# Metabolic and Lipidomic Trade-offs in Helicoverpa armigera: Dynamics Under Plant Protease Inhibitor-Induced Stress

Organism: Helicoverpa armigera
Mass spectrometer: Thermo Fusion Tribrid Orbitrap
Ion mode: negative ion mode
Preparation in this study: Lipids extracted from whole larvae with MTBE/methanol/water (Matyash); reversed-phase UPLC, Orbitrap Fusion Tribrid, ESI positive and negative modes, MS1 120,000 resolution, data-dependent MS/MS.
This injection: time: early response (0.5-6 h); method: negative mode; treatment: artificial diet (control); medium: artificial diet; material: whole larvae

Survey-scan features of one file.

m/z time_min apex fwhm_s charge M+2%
447.348 8.60 1.3e4 11 - -
629.370 8.60 1.1e4 7 - -
1015.483 8.60 1.0e4 29 - -
318.947 8.60 8.5e3 59 - -
773.531 8.63 6.3e4 16 1 -
879.503 8.63 4.3e4 16 1 -
1097.579 8.63 3.6e4 11 1 -
841.517 8.63 3.5e4 32 1 -
909.505 8.63 2.9e4 18 1 -
691.479 8.63 2.4e4 20 1 -
983.586 8.63 2.2e4 11 1 -
977.492 8.63 2.2e4 14 - -
1039.628 8.63 1.8e4 9 1 -
1055.613 8.63 1.8e4 9 1 -
657.484 8.63 1.3e4 14 - -
443.229 8.63 1.1e4 16 - -
962.549 8.63 1.1e4 7 - -
1113.466 8.63 8.5e3 11 - -
877.544 8.63 8.4e3 14 - -
860.566 8.66 4.0e4 16 1 -
730.503 8.66 3.9e4 20 1 -
506.243 8.66 2.2e4 14 - -
701.473 8.66 2.0e4 16 - -
1019.563 8.66 1.5e4 11 1 -
769.460 8.66 1.3e4 13 - -
831.488 8.66 1.2e4 25 - -
1043.511 8.66 1.1e4 14 - -
427.215 8.66 1.1e4 11 - -
975.387 8.66 9.7e3 32 - -
565.447 8.69 5.5e4 63 - -
816.540 8.69 4.1e4 21 1 -
1075.581 8.69 3.9e4 14 1 29
728.488 8.69 3.0e4 25 1 -
763.499 8.69 2.1e4 25 1 -
886.543 8.69 1.3e4 18 1 -
359.153 8.69 1.1e4 14 - -
737.431 8.69 1.0e4 9 - -
557.240 8.69 9.9e3 14 - -
960.480 8.69 9.6e3 20 - -
603.439 8.69 9.0e3 18 - -
